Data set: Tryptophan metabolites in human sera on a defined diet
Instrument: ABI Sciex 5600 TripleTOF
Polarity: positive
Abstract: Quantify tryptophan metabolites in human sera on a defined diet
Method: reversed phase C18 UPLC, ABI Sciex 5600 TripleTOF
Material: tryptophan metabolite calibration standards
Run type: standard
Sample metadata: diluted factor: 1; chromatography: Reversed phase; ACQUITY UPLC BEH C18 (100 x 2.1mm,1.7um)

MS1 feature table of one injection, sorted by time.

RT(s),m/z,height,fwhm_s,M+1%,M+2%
819,277.211,1.3e2,21,-,-
819,351.259,1.2e2,21,-,-
819,367.349,1.1e2,18,-,-
819,487.432,1.1e2,18,-,-
819,266.211,1.1e2,28,-,-
819,425.275,1.1e2,12,-,-
819,237.178,1.0e2,28,-,-
819,189.149,1.0e2,37,-,-
819,297.174,7.9e1,12,-,-
819,262.184,7.4e1,28,-,-
823,193.181,2.4e2,39,-,-
823,385.231,2.2e2,7,-,-
823,171.099,2.2e2,23,-,-
823,169.105,2.1e2,21,-,-
823,178.178,2.1e2,21,-,-
823,270.314,2.1e2,16,-,-
823,395.379,2.0e2,11,-,-
823,145.970,2.0e2,30,-,-
823,291.229,1.9e2,53,-,-
823,113.143,1.9e2,18,-,-
823,293.248,1.9e2,18,-,-
823,309.206,1.8e2,16,-,-
823,197.176,1.8e2,39,-,-
823,267.154,1.7e2,67,-,-
823,411.393,1.7e2,39,-,-
823,229.242,1.5e2,30,-,-
823,395.294,1.5e2,14,-,-
823,295.265,1.5e2,23,-,-
823,263.194,1.5e2,11,-,-
823,381.197,1.5e2,16,-,-
823,153.106,1.4e2,41,-,-
823,194.140,1.4e2,34,-,-
823,150.042,1.3e2,30,-,-
823,156.137,1.3e2,14,-,-
823,311.223,1.3e2,14,-,-
823,429.377,1.3e2,21,-,-
823,175.167,1.2e2,34,-,-
823,283.299,1.2e2,39,-,-
823,185.005,1.2e2,16,-,-
823,225.116,1.1e2,16,-,-
823,168.005,1.1e2,21,-,-
823,149.109,1.0e2,55,-,-
823,341.350,1.0e2,28,-,-
823,139.090,1.0e2,37,-,-
823,263.157,9.5e1,25,-,-
823,157.141,9.3e1,30,-,-
823,243.911,8.8e1,25,-,-
823,239.228,8.7e1,18,-,-
823,111.091,8.6e1,14,-,-
823,233.103,8.3e1,16,-,-
823,225.175,7.8e1,34,-,-
823,137.128,6.9e1,18,-,-
826,295.188,2.1e2,97,-,-
826,301.179,2.0e2,23,-,-
826,115.104,1.9e2,23,-,-
826,193.143,1.5e2,21,-,-
826,343.176,1.2e2,16,-,-
826,226.977,1.1e2,32,-,-
826,349.283,1.1e2,12,-,-
826,137.109,7.1e1,23,-,-
828,191.127,2.1e2,32,-,-
828,217.183,1.5e2,18,-,-
828,94.073,1.3e2,21,-,-
828,129.081,1.3e2,14,-,-
828,125.103,1.2e2,25,-,-
828,192.160,1.1e2,14,-,-
828,125.117,8.2e1,14,-,-
828,107.060,7.1e1,14,-,-
830,199.116,1.9e2,18,-,-
830,297.279,1.8e2,30,-,-
830,195.199,1.4e2,28,-,-
830,51.013,1.2e2,34,-,-
830,130.978,1.2e2,41,-,-
830,54.036,1.1e2,55,-,-
830,144.080,7.0e1,18,-,-
830,113.071,6.7e1,18,-,-
830,130.171,5.8e1,18,-,-
833,265.211,2.0e2,51,-,-
833,253.172,9.8e1,28,-,-
833,255.262,9.7e1,14,-,-
833,151.092,6.1e1,18,-,-
840,327.219,8.7e1,16,-,-
844,123.063,1.6e2,21,-,-
844,85.948,1.5e2,28,-,-
844,196.126,1.5e2,25,-,-
844,169.103,1.2e2,9,-,-
844,88.119,1.1e2,53,-,-
844,263.229,1.1e2,28,-,-
844,144.997,9.8e1,30,-,-
844,331.253,9.4e1,25,-,-
844,90.984,8.8e1,37,-,-
844,174.100,8.2e1,39,-,-
844,266.206,8.1e1,12,-,-
844,123.128,7.7e1,41,-,-
844,100.084,7.5e1,41,-,-
844,57.938,6.6e1,32,-,-
844,101.068,6.2e1,14,-,-
844,237.248,5.4e1,28,-,-
846,300.184,2.4e2,32,-,-
846,213.136,2.1e2,32,-,-
